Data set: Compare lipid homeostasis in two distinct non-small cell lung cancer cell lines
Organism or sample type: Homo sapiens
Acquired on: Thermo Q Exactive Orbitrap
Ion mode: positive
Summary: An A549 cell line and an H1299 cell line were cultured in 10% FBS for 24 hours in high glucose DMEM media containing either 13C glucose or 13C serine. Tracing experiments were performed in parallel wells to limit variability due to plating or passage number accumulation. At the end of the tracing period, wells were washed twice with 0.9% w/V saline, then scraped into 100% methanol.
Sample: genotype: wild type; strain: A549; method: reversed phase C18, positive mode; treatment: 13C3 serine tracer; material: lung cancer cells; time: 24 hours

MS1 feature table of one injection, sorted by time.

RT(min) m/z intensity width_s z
11.36 738.5055 8.8e6 7 1
11.37 831.5699 3.9e6 6 -
11.37 1440.8933 3.2e6 4 1
11.39 643.5649 1.2e7 5 1
11.39 768.5535 7.9e6 7 1
11.39 841.5683 4.8e6 11 -
11.39 738.6452 4.3e6 6 1
11.39 925.5766 3.4e6 5 1
11.40 793.5681 8.7e7 13 1
11.40 744.5524 3.4e7 9 1
11.40 790.5585 3.4e7 13 1
11.40 815.5508 2.8e7 14 1
11.40 631.5652 1.7e7 9 1
11.40 812.5404 1.1e7 12 -
11.40 814.5503 5.5e6 10 -
11.40 1488.8912 4.2e6 5 1
11.40 733.9566 3.2e6 6 2
11.41 641.3021 4.8e8 4 1
11.41 646.2570 8.0e7 4 1
11.41 729.5892 2.8e7 5 1
11.41 834.5841 1.2e7 7 1
11.41 778.5344 9.8e6 7 1
11.41 662.2311 5.5e6 5 1
11.41 818.5705 5.4e6 13 1
11.41 1466.9081 5.1e6 6 1
11.41 751.5711 4.3e6 5 1
11.41 728.2610 2.9e6 4 -
11.43 756.5488 6.0e7 12 1
11.43 696.4954 4.2e6 5 1
11.46 838.5388 3.5e6 14 -
11.47 795.5733 1.1e7 15 -
11.50 732.5530 1.6e9 9 1
11.50 705.5895 2.5e8 6 1
11.50 727.5724 3.1e7 6 1
11.50 690.5060 2.7e7 8 1
11.50 770.5079 7.3e6 9 1
11.50 856.5838 6.2e6 6 1
11.50 1437.1361 4.3e6 6 1
11.51 369.3507 4.4e7 11 1
11.51 770.5670 8.3e6 11 1
11.51 712.4869 4.7e6 8 1
11.51 549.4865 3.1e6 8 1
11.51 796.6265 3.0e6 5 1
11.53 754.5342 2.4e8 10 1
11.54 1464.0993 3.4e7 9 1
11.54 1486.0808 1.1e7 9 1
11.54 805.6408 8.0e6 8 1
11.54 736.5631 7.9e6 9 -
11.54 1120.3076 4.3e6 8 2
11.55 717.5898 1.3e7 7 1
11.55 836.5371 1.3e7 11 1
11.55 755.0366 6.7e6 9 1
11.55 791.6009 4.8e6 12 1
11.55 812.4936 3.7e6 11 1
11.55 568.5291 3.0e6 5 1
11.58 1490.1152 8.8e6 5 1
11.58 843.5831 3.2e6 21 1
11.60 828.5500 2.5e7 6 1
11.60 651.5656 4.5e6 6 1
11.60 1538.1149 4.1e6 8 1
11.60 513.5358 3.8e6 4 1
11.61 806.5680 1.6e8 7 1
11.62 657.5803 1.1e7 5 1
11.62 738.5036 9.6e6 10 1
11.62 786.5032 8.8e6 5 1
11.64 720.5532 7.2e7 6 1
11.64 716.5218 5.1e7 10 1
11.64 764.5212 4.3e7 5 1
11.64 1514.1114 3.1e6 8 1
11.64 575.5024 3.0e6 10 1
11.65 1564.1289 5.4e6 6 1
11.67 758.5685 7.1e8 10 1
11.67 782.5678 5.0e8 6 1
11.67 722.5110 6.5e7 6 1
11.67 804.5500 6.2e7 7 1
11.67 744.4932 1.0e7 7 1
11.67 1540.1299 9.2e6 5 1
11.67 1516.1303 8.1e6 7 1
11.67 719.5315 4.1e6 10 -
11.68 780.5503 8.6e7 12 1
11.68 690.5420 1.6e7 6 1
11.69 740.5216 9.2e7 7 1
11.69 762.5023 1.5e7 6 1
11.69 862.5529 4.9e6 12 -
11.71 718.5283 1.2e7 11 -
11.71 710.5113 6.1e6 6 1
11.71 599.5025 4.6e6 7 1
11.71 817.6160 3.0e6 9 1
11.72 832.5837 7.6e7 6 1
11.72 854.5659 1.2e7 6 1
11.72 766.5729 7.3e6 6 1
11.72 1484.9194 4.5e6 7 1
11.74 692.5578 2.9e7 6 1
11.74 714.5400 4.1e6 7 1
11.75 790.5328 3.0e7 7 1
11.75 812.5140 5.6e6 5 1
11.75 679.3738 3.8e6 5 1
11.76 963.9054 1.8e7 6 1
11.76 753.6137 3.7e6 5 1
11.78 746.5688 2.7e8 7 1
11.78 983.8742 8.7e7 6 1
11.78 1005.8562 1.9e7 7 1
11.78 1056.9636 8.6e6 6 1
11.78 1042.9228 5.6e6 6 1
11.79 808.5839 2.7e8 7 1
11.79 830.5661 4.1e7 7 1
11.79 704.5217 8.1e6 7 1
11.79 698.5108 5.1e6 8 1
11.81 766.5373 1.6e8 6 1
11.81 768.5467 8.3e7 7 1
11.81 788.5187 3.0e7 7 1
11.81 625.5181 5.1e6 7 1
11.81 810.5049 3.2e6 7 1
11.82 785.5871 1.0e8 11 -
11.83 743.5409 1.5e7 9 1
11.83 858.5995 5.1e6 9 1
11.83 736.5271 4.5e6 7 1
11.83 765.5221 3.1e6 7 -
11.85 674.5110 2.3e7 7 1
11.85 1490.9066 9.2e6 6 1
11.85 1468.9247 8.3e6 6 1
11.85 734.9650 7.7e6 6 2
11.85 696.4935 5.2e6 7 1
11.85 725.9597 4.1e6 5 2
11.85 746.9585 3.6e6 5 2
11.85 745.9556 3.5e6 6 -
11.85 1265.8450 3.1e6 7 1
11.85 736.9474 3.1e6 5 2
11.86 738.5395 5.0e6 8 1
11.87 731.6056 7.7e7 5 1
11.87 716.5579 2.9e7 9 1
11.87 753.5867 1.4e7 5 1
11.87 274.0915 3.5e6 6 -
11.89 784.5839 2.1e8 11 -
11.89 786.5902 3.0e7 11 1
11.89 807.5692 1.9e7 11 -
11.89 836.6031 1.4e7 13 1
11.89 740.5546 8.0e6 10 1
11.89 820.5842 4.4e6 6 1
11.90 772.5837 9.8e7 10 1
11.90 794.5669 2.2e7 9 1
11.91 730.5380 1.1e7 8 1
11.91 790.5680 8.8e6 8 -
11.91 520.5080 8.1e6 6 1
11.93 522.5146 6.0e6 5 1
11.94 748.5260 1.8e8 6 1
11.94 770.5083 3.3e7 6 1
11.95 734.5685 8.0e8 6 1
11.95 756.5497 1.1e8 6 1
11.95 718.5737 6.0e7 10 1
11.95 1468.1308 7.2e6 5 1
11.95 838.5532 6.9e6 6 1
11.95 692.5222 4.9e6 6 1
11.97 796.5837 1.5e7 6 1
11.97 665.5815 1.2e7 6 1
11.98 766.5731 5.3e7 6 1
11.98 754.5370 1.0e7 6 1
11.98 788.5551 6.0e6 5 1
11.98 1458.0885 4.0e6 4 1
11.99 834.5995 6.1e7 6 1
11.99 856.5817 6.7e6 7 1
11.99 704.5566 4.1e6 6 1
11.99 364.2605 3.8e6 6 1
11.99 1480.0678 3.5e6 5 1
12.01 724.5270 7.3e8 5 1
12.01 746.5085 1.0e8 5 1
12.01 792.5889 1.8e7 11 1
12.01 1448.0474 1.5e7 4 1
12.01 583.5076 1.2e7 4 1
12.01 768.4917 7.2e6 5 1
12.01 484.2812 5.2e6 5 1
12.01 1470.0303 3.5e6 5 1
12.02 700.5265 2.5e7 6 1
12.02 742.5733 1.5e7 6 1
12.03 674.2885 2.4e7 6 1
12.03 1506.0852 7.4e6 4 1
12.05 669.3332 2.9e8 6 1
12.05 768.5876 4.9e7 7 1
12.05 774.5413 2.5e7 7 1
12.05 1484.1054 1.2e7 5 1
12.05 780.6319 6.7e6 8 1
12.05 1494.1476 5.4e6 5 1
12.05 706.5716 4.6e6 5 1
12.05 796.5261 3.0e6 5 1
12.06 783.0676 7.3e6 8 1
12.06 822.6005 4.4e6 12 1
12.08 760.5844 3.5e9 7 1
12.08 782.5654 2.4e8 9 1
12.08 1520.1620 1.5e8 6 1
12.08 744.5893 1.7e7 11 1
12.08 1542.1448 1.6e7 6 1
12.08 1542.6454 3.4e6 6 1
12.08 1528.1671 3.0e6 6 1
12.09 833.6735 1.7e7 7 1
12.09 1478.1145 7.6e6 5 1
12.09 798.5394 7.2e6 10 1
12.09 1162.3544 5.3e6 7 2
12.09 1500.0936 5.1e6 7 1
12.09 1571.1799 2.9e6 11 -
12.10 718.5372 1.4e8 7 1
12.10 740.5199 1.5e7 8 1
12.10 577.5177 1.1e7 7 1
12.10 818.6041 4.9e6 7 1
12.13 750.5430 1.6e8 6 1
12.13 733.6202 8.6e6 6 1
12.13 1510.1151 5.1e6 7 1
12.13 1570.1746 4.0e6 12 -
12.13 1532.0987 3.5e6 6 1
12.13 730.5730 3.2e6 9 1
12.14 748.5852 2.6e7 7 1
12.14 772.5235 2.2e7 7 1
12.14 864.5695 1.0e7 11 1
12.14 860.6147 9.6e6 8 1
12.14 688.5259 5.1e6 6 1
12.14 609.5226 3.0e6 6 1
12.16 819.6360 3.5e6 12 1
12.19 794.6040 3.8e7 6 1
12.19 732.5892 8.6e6 7 1
12.19 816.5864 4.2e6 6 1
12.19 754.5671 3.0e6 5 1
12.20 1546.1783 1.3e7 6 1
12.20 771.6060 3.2e6 6 1
12.21 786.5998 1.1e9 8 1
12.21 808.5812 1.3e8 7 1
12.21 834.5992 5.4e7 7 1
12.21 1572.1932 1.6e7 6 1
12.21 890.5851 8.4e6 7 1
12.21 856.5817 5.5e6 6 1
12.21 1594.1739 3.9e6 5 1
12.21 859.6868 3.9e6 7 1
12.21 1552.1286 3.8e6 7 1
12.21 809.0814 3.1e6 6 -
12.23 744.5532 2.6e8 7 1
12.23 766.5347 3.8e7 7 1
12.23 793.5563 2.1e7 5 -
12.23 603.5335 1.5e7 7 1
12.23 798.5986 9.8e6 15 1
12.23 1530.1452 4.3e6 7 1
12.23 824.5554 4.0e6 8 1
12.24 814.5342 5.6e6 5 1
12.26 762.5425 4.9e6 4 1
12.26 845.6491 3.6e6 13 1
12.27 1596.1923 4.1e6 8 1
12.27 1554.1404 3.8e6 7 1
12.27 1512.0979 3.4e6 5 1
12.30 768.5531 4.0e8 6 1
12.30 810.5990 2.6e8 7 1
12.30 790.5336 5.4e7 7 1
12.30 792.5457 4.4e7 11 1
12.30 627.5338 1.9e7 6 1
12.30 1536.0939 5.7e6 6 1
12.30 1560.0880 4.8e6 5 1
12.31 832.5816 2.7e7 8 1
12.32 718.5735 5.2e7 7 1
12.32 738.5425 2.8e7 6 1
12.32 770.6018 9.7e6 6 -
12.32 676.5265 6.5e6 7 1
12.32 760.5261 5.2e6 5 1
12.32 812.5167 4.3e6 8 1
12.38 824.6145 5.0e6 14 1
12.39 537.5350 3.5e6 7 1
12.41 720.5893 7.0e7 7 1
12.41 836.6151 6.4e7 8 1
12.41 794.5687 2.6e7 7 1
12.41 858.5975 1.3e7 7 1
12.41 742.5712 1.3e7 7 1
12.41 816.5508 6.0e6 7 1
12.41 707.4057 4.2e6 5 1
12.41 683.3487 3.2e6 5 1
12.42 774.6000 1.4e8 7 1
12.42 726.5422 5.0e7 7 1
12.42 796.5806 3.5e7 7 1
12.42 732.5532 2.2e7 7 1
12.42 748.5247 1.3e7 6 1
12.42 738.6232 6.9e6 5 1
12.42 754.5348 5.6e6 7 1
12.42 756.5475 2.9e6 7 1
12.43 764.5599 3.3e6 9 1
12.46 702.5426 2.2e8 6 1
12.46 561.5234 5.7e6 6 1
12.47 744.5893 8.1e7 6 1
12.47 724.5245 5.5e7 6 1
12.47 766.5711 1.7e7 7 1
12.47 746.5084 7.7e6 6 1
12.49 793.5678 4.7e6 20 -
12.53 768.5866 3.7e7 7 1
12.53 862.6312 1.5e7 8 1
12.53 764.6391 1.4e7 6 1
12.53 758.5690 1.0e7 8 1
12.53 884.6137 3.8e6 7 1
12.53 706.5632 3.0e6 7 1
12.54 746.6051 1.6e8 7 1
12.56 759.6368 1.3e7 7 1
12.56 781.6173 3.1e6 7 1
12.57 776.5576 9.3e7 6 1
12.57 812.6152 8.9e7 16 1
12.57 800.6156 3.8e7 8 1
12.57 798.5401 2.6e7 5 1
12.57 835.6012 1.1e7 15 -
12.57 822.5971 9.5e6 9 1
12.57 684.2021 5.0e6 5 1
12.57 773.5791 4.4e6 7 -
12.57 820.5228 3.7e6 6 1
12.58 728.5584 5.1e7 11 1
12.58 770.6038 1.5e7 12 1
12.58 750.5408 1.3e7 8 1
12.58 818.6035 4.7e6 8 1
12.58 792.5867 3.1e6 7 -
12.60 795.5716 7.0e6 7 -
12.61 720.5532 9.3e6 6 1
12.62 784.5816 4.8e7 7 1
12.64 762.5998 2.4e8 7 1
12.67 752.5585 4.2e8 6 1
12.67 663.4531 1.9e8 6 1
12.67 774.5399 9.9e7 7 1
12.67 794.6041 2.1e7 7 1
12.67 685.4350 1.8e7 6 1
12.67 796.5221 1.1e7 7 1
12.67 611.5392 6.4e6 6 1
12.67 722.5014 6.4e6 6 1
12.67 800.5558 6.0e6 17 1
12.67 1504.1106 5.5e6 5 1
12.67 484.2816 3.0e6 6 1
12.68 772.6202 3.1e7 8 1
12.68 888.6475 6.0e6 7 1
12.68 523.4713 4.0e6 6 1
12.69 820.6203 5.7e6 9 1
12.71 860.6136 5.2e6 7 1
12.72 770.5654 4.6e7 7 1
12.72 838.6309 2.4e7 16 1
12.72 772.5755 2.3e7 6 -
12.72 785.6521 2.0e7 11 1
12.72 792.5496 9.0e6 6 -
12.72 807.6338 4.0e6 11 1
12.75 790.5329 4.4e6 8 1
12.75 826.6296 3.9e6 10 1
12.76 697.3648 4.7e8 6 1
12.76 746.5691 2.7e8 7 1
12.76 702.3198 6.7e7 7 1
12.76 768.5508 5.4e7 7 1
12.76 796.6197 2.4e7 7 1
12.76 605.5494 2.2e7 6 1
12.76 756.5803 8.2e6 7 1
12.76 718.2943 6.1e6 6 1
12.77 788.6157 8.6e8 7 1
12.77 778.5714 2.0e7 18 1
12.77 892.6010 7.7e6 10 -
12.77 1556.1590 3.5e6 5 1
12.79 810.5972 1.4e8 9 1
12.79 1576.2248 6.3e6 5 1
12.80 847.6644 4.1e6 8 1
12.80 811.0981 4.1e6 7 1
12.82 811.6659 3.8e7 7 1
12.82 796.5830 1.5e7 7 1
12.82 716.5582 7.3e6 7 1
12.82 826.5713 4.3e6 9 1
12.82 818.5656 3.9e6 6 1
12.82 893.6030 3.6e6 10 1
12.83 833.6499 8.6e6 8 1
12.83 868.5554 5.1e6 8 1
12.84 641.5974 3.5e6 7 1
12.84 584.5244 3.0e6 11 1
12.84 761.6516 3.0e6 7 1
12.87 776.6159 4.8e6 8 1
12.87 589.4797 4.1e6 11 1
12.87 549.4873 3.1e6 12 1
12.89 772.5850 2.8e7 8 1
12.89 794.5677 9.1e6 10 1
12.90 814.6316 1.1e8 9 1
12.90 836.6134 2.8e7 9 1
12.91 803.6636 5.6e6 7 1
12.91 760.6209 3.2e6 9 1
12.93 773.6524 3.2e6 8 1
12.94 787.6666 3.3e6 9 1
12.97 754.5742 3.2e7 8 1
12.97 776.5567 9.5e6 8 1
12.97 864.6472 7.8e6 10 1
12.97 793.5690 3.3e6 58 -
12.98 778.5742 2.0e7 6 1
12.98 800.5566 6.1e6 6 1
13.00 799.6689 1.4e7 6 1
13.00 821.6517 3.3e6 8 -
13.01 822.6437 5.4e6 8 1
13.01 782.6500 3.9e6 6 1
13.03 704.5583 8.1e6 6 1
13.06 804.5897 4.4e6 6 1
13.09 798.6367 3.9e6 8 1
13.10 706.5727 4.1e6 7 1
13.10 822.5998 3.3e6 9 1
13.12 829.6792 4.6e6 9 1
13.13 890.6628 4.7e6 10 1
13.13 735.4369 3.5e6 6 1
13.16 565.5663 9.7e6 6 1
13.17 748.6209 1.4e7 8 1
13.17 802.6317 9.5e6 10 1
13.17 668.6341 8.5e6 16 1
13.17 770.6027 3.3e6 8 1
13.19 730.5742 7.2e7 7 1
13.19 752.5561 2.1e7 7 1
13.19 774.5383 5.5e6 7 1
